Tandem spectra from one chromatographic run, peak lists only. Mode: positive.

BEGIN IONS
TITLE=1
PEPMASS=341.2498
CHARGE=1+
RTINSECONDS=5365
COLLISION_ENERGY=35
323.253 100
END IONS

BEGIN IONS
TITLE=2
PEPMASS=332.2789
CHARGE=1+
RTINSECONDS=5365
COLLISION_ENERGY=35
157.041 10
174.159 5
187.123 6
193.044 7
197.066 5
199.006 8
203.165 5
211.015 7
225.267 33
227.198 47
239.239 14
279.278 100
283.258 16
286.818 8
289.144 9
296.104 8
296.972 19
297.737 5
300.187 5
301.317 5
314.143 78
315.150 67
END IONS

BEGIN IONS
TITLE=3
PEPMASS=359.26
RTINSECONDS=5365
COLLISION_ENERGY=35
247.204 4
251.230 39
265.302 13
323.079 4
341.289 100
END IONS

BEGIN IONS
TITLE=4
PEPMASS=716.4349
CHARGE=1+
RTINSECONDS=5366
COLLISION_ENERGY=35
373.186 7
418.277 6
595.253 11
596.379 17
699.284 91
700.234 100
END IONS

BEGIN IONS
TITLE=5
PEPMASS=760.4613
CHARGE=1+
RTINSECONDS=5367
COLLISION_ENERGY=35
373.385 7
593.150 4
639.293 8
655.493 5
699.481 6
743.253 100
END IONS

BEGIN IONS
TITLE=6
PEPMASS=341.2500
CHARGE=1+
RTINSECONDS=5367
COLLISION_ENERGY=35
323.231 100
END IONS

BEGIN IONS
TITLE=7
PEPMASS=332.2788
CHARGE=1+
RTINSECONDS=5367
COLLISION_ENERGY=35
121.020 26
156.932 32
181.000 31
189.911 38
225.226 13
235.196 29
247.311 16
260.973 26
275.243 22
283.078 9
301.141 100
304.058 14
315.115 21
END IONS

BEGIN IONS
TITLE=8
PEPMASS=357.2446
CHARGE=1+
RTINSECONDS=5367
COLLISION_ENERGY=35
247.234 10
251.276 32
265.299 10
315.291 4
341.350 100
END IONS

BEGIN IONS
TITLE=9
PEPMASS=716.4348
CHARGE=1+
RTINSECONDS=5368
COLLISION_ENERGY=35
225.214 5
595.270 9
596.201 14
656.334 7
699.267 86
700.331 100
END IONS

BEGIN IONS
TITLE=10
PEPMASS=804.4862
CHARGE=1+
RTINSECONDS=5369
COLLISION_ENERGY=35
373.221 6
416.985 6
683.357 12
787.291 100
END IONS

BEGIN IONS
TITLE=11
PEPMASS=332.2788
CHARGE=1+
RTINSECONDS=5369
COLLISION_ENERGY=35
147.053 7
195.225 12
197.231 9
203.179 28
211.195 16
214.947 11
222.779 14
231.853 9
239.152 11
241.217 6
268.730 6
279.134 41
283.196 21
289.026 17
290.296 23
291.311 10
296.210 6
297.187 7
301.029 7
304.355 19
314.153 43
315.076 100
END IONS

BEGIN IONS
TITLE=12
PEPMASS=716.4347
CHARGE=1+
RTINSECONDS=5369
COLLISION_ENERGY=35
595.146 13
596.337 7
656.218 5
699.292 94
700.369 100
END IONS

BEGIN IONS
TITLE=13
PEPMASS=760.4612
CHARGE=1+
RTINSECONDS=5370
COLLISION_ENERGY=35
374.189 7
418.137 8
638.197 5
640.229 9
700.207 6
743.581 30
744.310 100
END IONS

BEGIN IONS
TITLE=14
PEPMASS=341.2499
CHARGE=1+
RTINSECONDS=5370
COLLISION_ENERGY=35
301.222 6
307.201 6
325.227 100
END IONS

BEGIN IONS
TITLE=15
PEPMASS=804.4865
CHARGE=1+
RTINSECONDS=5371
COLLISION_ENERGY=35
373.304 9
681.246 5
683.316 15
743.299 6
786.667 4
787.353 100
END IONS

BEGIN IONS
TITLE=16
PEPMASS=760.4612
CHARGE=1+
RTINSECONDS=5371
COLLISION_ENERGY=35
313.283 7
330.401 8
373.096 8
397.160 5
441.248 5
550.334 4
568.201 6
589.678 4
640.581 9
744.246 100
END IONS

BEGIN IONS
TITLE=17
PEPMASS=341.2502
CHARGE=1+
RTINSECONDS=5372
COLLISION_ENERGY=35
249.182 5
307.366 5
325.279 100
END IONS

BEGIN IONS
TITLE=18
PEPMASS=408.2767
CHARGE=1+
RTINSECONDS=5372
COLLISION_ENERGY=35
159.194 11
175.023 13
183.017 13
189.204 8
236.161 12
253.092 10
262.051 11
265.048 20
271.191 10
281.146 12
323.727 10
341.139 26
343.247 18
349.259 10
355.359 9
359.298 35
367.429 12
372.327 7
377.286 20
389.424 30
390.323 100
390.979 22
END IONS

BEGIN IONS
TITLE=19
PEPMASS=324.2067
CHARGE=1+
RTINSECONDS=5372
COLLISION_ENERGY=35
211.941 8
268.093 100
END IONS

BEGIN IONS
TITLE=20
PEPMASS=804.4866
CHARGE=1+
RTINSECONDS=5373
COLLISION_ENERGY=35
373.299 11
655.367 5
683.247 18
699.399 9
787.315 100
END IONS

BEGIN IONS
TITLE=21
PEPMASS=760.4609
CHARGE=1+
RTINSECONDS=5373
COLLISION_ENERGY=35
225.129 4
311.122 4
353.228 7
374.201 4
552.165 4
638.213 4
639.751 10
640.493 11
743.751 20
744.369 100
END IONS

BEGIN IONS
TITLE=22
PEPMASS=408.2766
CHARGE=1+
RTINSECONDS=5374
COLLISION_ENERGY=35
135.174 20
140.921 39
201.194 73
210.128 22
256.078 59
264.900 21
272.814 19
281.066 23
286.270 22
318.807 29
322.793 27
327.949 20
355.028 16
363.205 17
364.122 24
367.357 44
371.866 13
373.224 17
374.088 24
377.404 19
390.223 100
391.278 19
END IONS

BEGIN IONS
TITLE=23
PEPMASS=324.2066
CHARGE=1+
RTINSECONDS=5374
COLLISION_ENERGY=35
268.179 100
END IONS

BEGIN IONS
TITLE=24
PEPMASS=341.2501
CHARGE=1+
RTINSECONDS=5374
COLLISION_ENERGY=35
307.337 5
325.214 100
END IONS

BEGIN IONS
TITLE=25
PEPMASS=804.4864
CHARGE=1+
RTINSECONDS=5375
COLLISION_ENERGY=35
373.239 9
374.272 5
594.311 5
683.472 23
684.426 12
700.368 4
743.256 4
744.253 9
787.279 82
788.392 100
END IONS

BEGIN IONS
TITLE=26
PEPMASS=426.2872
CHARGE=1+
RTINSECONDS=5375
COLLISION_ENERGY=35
235.250 5
251.915 7
256.006 16
269.160 5
297.121 7
299.249 5
326.348 4
360.108 10
367.891 5
377.220 10
381.861 6
391.151 11
395.096 8
407.733 16
408.350 100
409.420 37
END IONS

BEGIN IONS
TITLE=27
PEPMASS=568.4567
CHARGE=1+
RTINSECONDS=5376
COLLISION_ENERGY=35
368.427 100
551.223 5
END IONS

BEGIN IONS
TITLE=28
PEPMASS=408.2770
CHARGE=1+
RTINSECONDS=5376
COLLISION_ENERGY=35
147.030 7
154.957 6
191.211 12
214.146 8
271.163 7
306.127 7
308.163 15
311.120 13
313.234 14
318.872 13
323.333 36
341.302 43
355.272 17
359.109 73
360.057 14
362.326 8
365.327 14
373.744 7
377.150 21
390.372 100
391.215 39
399.391 11
END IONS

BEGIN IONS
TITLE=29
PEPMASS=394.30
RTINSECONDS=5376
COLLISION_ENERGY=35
196.785 95
336.398 84
337.128 100
376.057 52
END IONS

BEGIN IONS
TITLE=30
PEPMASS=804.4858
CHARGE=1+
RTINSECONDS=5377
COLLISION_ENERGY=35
418.227 6
508.160 5
594.205 4
638.092 4
683.277 7
684.410 10
700.216 6
787.256 35
788.288 100
END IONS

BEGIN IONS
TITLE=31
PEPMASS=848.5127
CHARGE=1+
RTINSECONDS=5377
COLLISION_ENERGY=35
265.288 4
353.217 10
440.904 4
505.092 7
725.111 4
727.433 12
743.541 5
787.096 21
830.658 11
831.393 100
END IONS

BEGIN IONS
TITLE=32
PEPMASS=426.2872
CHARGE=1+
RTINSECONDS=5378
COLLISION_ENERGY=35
162.971 4
185.063 9
218.936 6
245.280 7
263.186 4
267.336 4
272.884 6
281.233 17
292.233 7
326.949 8
339.368 10
357.403 8
363.445 6
366.305 5
368.361 5
373.011 5
384.933 6
391.400 8
404.462 6
408.022 100
409.254 41
409.889 11
END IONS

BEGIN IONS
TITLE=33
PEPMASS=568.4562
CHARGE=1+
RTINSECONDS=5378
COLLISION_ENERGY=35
368.420 100
END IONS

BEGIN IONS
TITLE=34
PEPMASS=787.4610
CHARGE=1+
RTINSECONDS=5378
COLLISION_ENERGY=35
252.157 6
269.054 14
309.042 8
327.287 8
355.195 7
373.326 11
403.142 13
417.164 6
441.701 6
460.881 8
462.874 15
491.206 11
500.880 8
523.068 6
596.260 6
622.926 8
637.629 14
683.278 100
699.185 13
743.560 31
744.517 10
769.745 10
END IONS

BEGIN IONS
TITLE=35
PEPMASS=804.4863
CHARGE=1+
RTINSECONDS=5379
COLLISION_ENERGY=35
373.353 7
374.291 4
417.236 5
418.211 4
683.308 10
684.387 8
787.322 75
788.410 100
END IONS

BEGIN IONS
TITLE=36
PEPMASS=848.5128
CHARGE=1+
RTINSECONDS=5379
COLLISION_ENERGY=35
299.293 4
309.089 4
373.323 7
725.219 5
727.329 7
787.194 8
831.270 100
END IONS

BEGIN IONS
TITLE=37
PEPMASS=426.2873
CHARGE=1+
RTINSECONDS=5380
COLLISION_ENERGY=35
136.176 6
251.198 8
263.134 9
296.195 6
324.276 7
336.387 11
353.373 14
365.381 29
380.907 34
395.300 9
408.240 100
409.144 11
416.880 12
424.238 16
END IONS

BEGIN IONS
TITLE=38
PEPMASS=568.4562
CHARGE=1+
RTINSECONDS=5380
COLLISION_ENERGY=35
240.848 9
328.339 4
355.264 6
388.411 11
394.378 34
406.490 9
450.656 27
454.382 30
459.778 5
501.125 11
514.127 5
518.734 9
522.036 11
532.889 41
548.920 20
551.144 100
END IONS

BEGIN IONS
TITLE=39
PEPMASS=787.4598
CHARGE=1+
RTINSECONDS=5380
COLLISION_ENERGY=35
225.165 32
269.266 10
283.217 15
309.154 41
373.252 28
374.833 11
397.192 23
416.965 25
427.132 12
468.320 15
507.473 11
551.310 13
593.557 15
609.397 22
620.010 16
621.021 16
644.806 14
655.250 19
679.239 12
683.520 100
699.651 12
770.677 27
END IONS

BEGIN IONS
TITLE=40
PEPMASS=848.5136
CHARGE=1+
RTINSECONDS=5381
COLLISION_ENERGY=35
359.074 5
373.283 9
417.327 7
727.355 25
743.157 5
831.287 100
END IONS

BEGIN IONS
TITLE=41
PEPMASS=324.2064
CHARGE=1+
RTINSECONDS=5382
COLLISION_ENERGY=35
268.151 100
END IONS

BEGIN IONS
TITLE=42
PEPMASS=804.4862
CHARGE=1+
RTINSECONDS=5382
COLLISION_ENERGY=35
266.103 6
312.178 5
446.335 7
684.802 12
693.146 14
776.572 5
788.217 63
789.266 100
END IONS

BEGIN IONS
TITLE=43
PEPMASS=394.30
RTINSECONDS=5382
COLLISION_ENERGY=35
154.925 12
162.032 14
173.226 43
179.120 6
188.893 38
200.992 19
226.739 23
253.277 41
262.062 24
308.991 27
323.180 10
327.167 7
330.109 7
344.940 29
353.306 18
359.369 63
363.175 38
368.275 8
376.367 100
377.324 22
END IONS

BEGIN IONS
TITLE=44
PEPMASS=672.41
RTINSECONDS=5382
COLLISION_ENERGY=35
373.310 4
551.314 16
655.235 100
END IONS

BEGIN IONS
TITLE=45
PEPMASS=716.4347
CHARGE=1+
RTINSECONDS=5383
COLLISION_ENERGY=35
429.164 5
595.329 9
699.197 100
END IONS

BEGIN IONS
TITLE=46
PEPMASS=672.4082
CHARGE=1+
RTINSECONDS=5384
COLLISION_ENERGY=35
309.275 4
353.415 9
373.327 6
461.327 5
551.466 14
653.610 5
655.318 100
END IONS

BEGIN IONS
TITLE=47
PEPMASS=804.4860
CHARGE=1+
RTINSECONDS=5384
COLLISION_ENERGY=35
268.195 5
309.166 6
354.407 4
373.431 5
399.114 5
403.149 5
416.896 5
595.386 5
600.272 4
684.339 12
685.469 20
700.493 4
714.205 4
788.312 53
789.264 100
END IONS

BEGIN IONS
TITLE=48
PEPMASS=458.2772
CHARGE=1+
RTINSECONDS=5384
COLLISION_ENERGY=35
165.057 14
208.063 10
261.220 10
263.169 8
296.352 11
314.290 15
322.229 23
333.324 15
367.117 13
370.968 14
377.261 18
391.373 9
397.885 8
409.230 27
412.369 24
417.472 9
423.233 47
429.083 15
439.482 47
440.360 100
449.135 28
449.959 34
END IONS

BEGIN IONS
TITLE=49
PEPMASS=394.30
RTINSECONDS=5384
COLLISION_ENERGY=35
136.989 23
150.874 42
171.034 20
172.882 14
181.031 16
198.073 78
208.197 14
237.096 15
296.195 9
297.142 15
323.205 11
327.179 44
334.129 35
336.366 30
345.324 18
345.925 32
353.220 62
358.734 39
359.404 50
363.257 13
375.041 12
376.333 100
END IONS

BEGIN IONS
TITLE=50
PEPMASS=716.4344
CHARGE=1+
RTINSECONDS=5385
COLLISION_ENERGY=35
225.102 6
269.223 5
313.080 4
403.098 5
543.038 6
595.299 8
655.552 5
699.391 100
END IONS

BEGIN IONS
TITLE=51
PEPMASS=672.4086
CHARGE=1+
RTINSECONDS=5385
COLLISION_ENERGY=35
551.283 11
654.726 6
655.348 100
END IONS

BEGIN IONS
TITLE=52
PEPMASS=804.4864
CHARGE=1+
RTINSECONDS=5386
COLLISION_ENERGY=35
373.111 4
374.335 8
550.094 7
684.055 6
685.330 14
700.344 7
760.173 5
771.315 5
788.250 98
789.321 100
END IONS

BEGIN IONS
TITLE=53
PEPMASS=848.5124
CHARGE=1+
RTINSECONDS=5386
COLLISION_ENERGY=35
311.283 7
357.024 14
373.051 11
374.373 10
402.090 7
576.631 7
612.260 4
721.769 5
727.330 16
743.476 13
744.278 5
813.626 10
830.448 4
831.370 100
832.293 45
833.005 11
END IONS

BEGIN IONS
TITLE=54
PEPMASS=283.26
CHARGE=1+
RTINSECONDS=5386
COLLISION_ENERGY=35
106.882 7
121.010 9
135.070 14
140.104 4
154.006 5
223.237 5
225.148 12
265.129 100
266.013 10
274.170 14
END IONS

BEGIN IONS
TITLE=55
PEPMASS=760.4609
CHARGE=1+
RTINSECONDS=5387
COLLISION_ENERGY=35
373.317 6
639.335 13
742.744 7
743.387 100
END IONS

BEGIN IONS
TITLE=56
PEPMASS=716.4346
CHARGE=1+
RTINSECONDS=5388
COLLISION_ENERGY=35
373.368 5
593.194 4
595.296 11
699.321 100
END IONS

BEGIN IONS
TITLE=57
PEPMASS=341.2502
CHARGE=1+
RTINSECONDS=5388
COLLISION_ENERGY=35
323.284 100
END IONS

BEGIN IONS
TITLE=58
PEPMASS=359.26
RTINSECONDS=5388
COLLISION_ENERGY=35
251.183 23
265.309 11
341.323 100
END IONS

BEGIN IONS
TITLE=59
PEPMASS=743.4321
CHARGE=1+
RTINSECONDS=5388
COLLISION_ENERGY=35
199.884 11
225.275 23
251.040 7
287.295 9
373.216 59
419.254 7
445.302 8
461.469 15
507.310 31
546.221 7
551.298 8
611.566 16
628.414 7
637.390 17
638.777 29
639.441 100
643.891 9
655.345 18
689.449 9
724.750 72
725.627 22
736.766 67
END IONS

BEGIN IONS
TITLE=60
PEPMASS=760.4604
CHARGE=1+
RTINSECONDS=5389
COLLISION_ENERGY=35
373.246 5
639.228 16
699.373 5
743.298 100
END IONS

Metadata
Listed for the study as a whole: food metagenome, blank sample
MS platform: LTQ-FT (Thermo Fisher Scientific)
Sample: organism: food metagenome; food: Honey
Data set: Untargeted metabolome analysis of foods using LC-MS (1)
